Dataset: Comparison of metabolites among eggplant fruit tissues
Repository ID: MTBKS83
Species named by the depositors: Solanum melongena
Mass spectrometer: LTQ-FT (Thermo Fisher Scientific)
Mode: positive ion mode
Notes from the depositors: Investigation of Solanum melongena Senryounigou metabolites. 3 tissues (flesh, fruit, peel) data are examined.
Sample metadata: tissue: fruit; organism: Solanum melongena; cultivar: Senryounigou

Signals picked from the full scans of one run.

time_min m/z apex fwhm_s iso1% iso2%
38.29 478.302 1.0e4 19 - -
38.29 478.310 5.7e3 17 47 -
38.29 239.143 4.3e3 12 - -
38.33 478.292 8.4e4 14 31 3
38.33 478.277 1.2e4 14 21 -
38.33 1074.592 5.2e3 12 - -
38.33 955.579 3.6e3 9 - -
38.37 597.304 1.4e4 17 45 -
38.37 614.330 5.7e3 17 - -
38.37 239.144 4.0e3 14 - -
38.41 235.181 1.6e4 10 - -
38.41 380.032 9.0e3 56 - -
38.49 655.390 9.2e3 13 27 -
38.49 672.417 6.5e3 13 31 -
38.63 540.947 4.0e3 35 - -
38.67 235.180 1.6e4 51 - -
38.67 378.035 1.2e4 56 - -
38.72 380.032 9.2e3 117 - -
38.72 681.406 3.5e3 14 - -
38.76 515.322 7.9e3 14 - -
38.76 532.348 3.8e3 19 50 -
38.99 293.211 1.1e4 13 20 -
39.03 235.181 1.4e4 10 - -
39.20 449.266 3.9e3 45 40 -
39.39 738.507 2.1e4 175 - -
39.57 599.410 3.9e3 16 - -
39.75 378.035 1.2e4 57 - -
39.75 540.612 4.4e3 57 - -
39.79 235.180 1.6e4 60 - -
39.84 739.511 1.0e4 151 25 -
40.21 235.181 1.4e4 11 - -
40.62 469.354 3.7e3 45 - -
40.70 260.165 4.6e3 9 - -
40.74 534.364 6.5e3 10 - -
40.74 517.337 4.7e3 10 - -
40.77 756.554 5.3e3 245 - -
40.77 499.326 4.0e3 10 - -
40.80 454.273 4.7e3 16 29 -
40.84 454.279 1.3e4 20 11 -
40.84 454.300 1.1e4 15 15 25
40.84 454.307 8.1e3 18 - -
40.84 454.265 4.5e3 18 - -
40.84 260.178 3.7e3 21 26 -
40.87 520.339 5.0e5 21 33 -
40.87 454.293 1.1e5 18 17 2
40.87 973.626 2.6e4 13 65 22
40.87 907.578 1.6e4 13 50 -
40.87 260.171 1.5e4 19 - -
40.87 260.168 1.4e4 19 38 -
40.87 260.173 5.6e3 19 34 -
40.87 260.175 5.4e3 19 - -
40.87 227.145 4.9e3 15 - -
40.87 227.143 4.7e3 18 - -
40.87 260.161 4.3e3 21 33 -
40.87 260.157 4.2e3 17 41 -
40.87 227.147 3.7e3 15 - -
40.87 173.444 3.7e3 15 23 -
40.90 520.322 6.3e4 21 18 3
40.90 1039.671 4.8e4 13 54 18
40.90 520.303 3.5e4 21 10 -
40.90 520.313 3.3e4 21 13 -
40.90 260.166 2.2e4 21 42 -
40.90 521.324 1.5e4 21 11 -
40.90 1128.613 5.0e3 17 85 -
40.90 521.306 4.8e3 17 - -
40.93 260.159 5.5e3 19 26 -
40.93 260.157 4.4e3 21 25 -
40.93 173.443 3.7e3 15 - -
40.93 1039.568 3.6e3 17 59 -
40.96 522.346 1.2e4 21 - -
40.96 235.181 1.2e4 8 20 -
40.96 380.032 9.7e3 76 - -
40.96 1120.727 5.9e3 73 22 -
40.96 1039.698 4.5e3 19 - -
41.06 378.035 1.4e4 100 - -
41.06 260.671 4.5e3 19 - -
41.09 235.180 1.7e4 68 15 -
41.52 744.490 3.8e3 135 25 -
41.56 295.226 3.9e3 16 - -
41.61 469.354 3.5e3 54 - -
41.65 295.227 5.4e3 11 - -
41.70 702.506 4.0e3 51 - -
41.84 235.181 1.5e4 11 - -
41.84 378.035 1.4e4 26 - -
41.84 685.481 4.7e3 70 - -
41.93 235.180 1.6e4 35 - -
41.93 709.481 3.7e3 126 - -
41.97 743.487 6.6e3 258 - -
42.13 433.235 3.8e3 20 - -
42.17 520.350 1.7e4 28 46 26
42.17 260.165 7.7e3 7 39 -
42.17 520.367 5.3e3 20 - -
42.20 520.339 1.8e5 23 33 2
42.20 520.321 2.4e4 25 23 -
42.20 235.180 1.7e4 38 - -
42.20 1039.671 7.6e3 16 61 23
42.20 260.168 5.0e3 18 39 -
42.20 260.171 4.4e3 20 26 -
42.24 260.166 7.9e3 20 38 -
42.27 520.369 5.0e3 23 - -
42.87 235.180 1.7e4 38 - -
43.15 736.492 1.7e4 99 43 -
43.15 235.181 1.7e4 19 - -
43.19 380.032 9.0e3 92 - -
43.19 295.227 3.9e3 13 - -
43.28 378.035 1.4e4 97 - -
43.32 954.615 1.0e4 63 - -
43.32 573.303 9.2e3 34 - -
43.32 555.293 8.8e3 24 32 -
43.45 775.536 1.4e4 58 53 13
43.45 955.619 5.6e3 63 38 -
43.45 574.307 3.5e3 32 - -
43.50 613.483 3.0e4 58 43 9
43.50 235.180 1.5e4 21 - -
43.59 937.589 6.7e3 50 64 -
43.59 613.457 3.8e3 50 36 -
43.76 235.180 1.6e4 21 - -
43.80 380.032 9.5e3 157 - -
43.97 235.180 1.5e4 24 - -
44.29 235.180 1.7e4 32 11 -
44.29 338.342 1.4e4 69 - -
44.60 235.181 1.6e4 19 14 -
45.06 1123.707 5.1e3 83 - -
45.34 235.180 1.6e4 25 - -
46.26 235.180 1.8e4 90 15 -
46.36 1132.741 8.7e3 589 - -
46.54 1133.744 6.8e3 595 - -
46.59 764.531 3.6e3 42 56 -
46.83 235.181 1.4e4 12 - -
47.35 235.180 1.6e4 30 - -
47.66 391.274 3.9e3 36 36 -
47.66 391.291 3.6e3 39 24 -
47.74 391.284 2.3e4 44 20 -
47.83 235.180 1.7e4 34 18 -
48.14 378.035 1.6e4 355 26 64
48.18 235.180 1.9e4 24 - -
48.22 740.523 2.7e4 141 41 11
48.22 1140.656 1.9e4 305 - -
48.36 1123.709 6.8e3 125 - -
48.81 235.181 1.4e4 11 - -
48.90 235.180 1.7e4 41 10 -
49.37 235.180 1.6e4 45 - -
49.55 378.035 1.2e4 17 24 73
49.83 1123.708 6.5e3 148 - -
49.97 235.180 1.6e4 36 14 -
49.97 378.035 1.2e4 56 8 -
50.11 721.481 8.1e3 217 - -
50.49 235.180 1.5e4 39 - -
51.15 235.181 1.7e4 11 16 -
51.24 376.038 2.2e4 1341 9 75
51.24 235.180 2.0e4 39 14 -
51.24 738.507 4.8e3 160 62 -
51.28 1139.653 3.0e4 300 - -
51.28 380.032 1.2e4 50 16 -
51.28 1141.659 8.1e3 50 - -
51.28 778.538 5.6e3 246 - -
51.28 1139.615 4.8e3 73 - -
51.28 794.578 3.9e3 31 50 -
51.37 1119.695 3.6e3 31 28 -
51.80 235.181 1.4e4 11 - -
52.34 235.181 1.6e4 11 15 -
52.34 380.032 9.7e3 86 - -
52.52 235.180 1.6e4 37 - -
52.78 235.180 1.6e4 72 16 -
52.91 235.181 1.6e4 10 - -
52.91 871.599 4.8e3 134 - -
53.13 871.574 3.8e4 264 81 -
53.13 235.181 1.5e4 10 - -
53.17 871.524 4.6e3 196 58 -
53.17 872.604 3.8e3 204 - -
53.30 871.554 5.2e3 90 71 -
53.35 873.581 9.3e3 232 - -
53.35 380.032 8.6e3 169 - -
53.39 235.181 1.3e4 11 17 -
53.39 1125.683 6.0e3 339 - -
54.04 1123.676 2.5e4 629 - -
54.04 282.279 1.6e4 19 15 -
54.04 235.180 1.5e4 61 - -
54.13 235.181 1.5e4 11 - -
54.17 897.628 4.4e3 80 - -
54.22 1124.710 5.4e3 225 - -
54.49 1123.736 3.6e3 174 - -
54.68 714.552 1.5e4 36 55 15
54.72 235.180 1.7e4 33 13 -
54.72 885.553 4.9e3 125 59 -
54.77 1132.741 1.5e4 150 77 35
54.86 792.563 6.3e3 36 67 23
54.91 613.483 1.3e4 31 37 -
54.96 775.536 3.9e3 34 49 -
55.28 1101.713 3.9e3 26 94 -
55.38 1124.679 1.6e4 624 - -
55.38 235.180 1.5e4 45 - -
55.71 1123.708 8.0e3 105 - -
55.71 1123.736 4.0e3 68 - -
55.95 235.180 1.3e4 65 - -
56.24 235.181 1.1e4 11 - -
56.62 714.552 1.4e4 22 61 15
56.66 1140.619 4.2e3 11 - -
56.71 745.502 3.8e3 17 - -
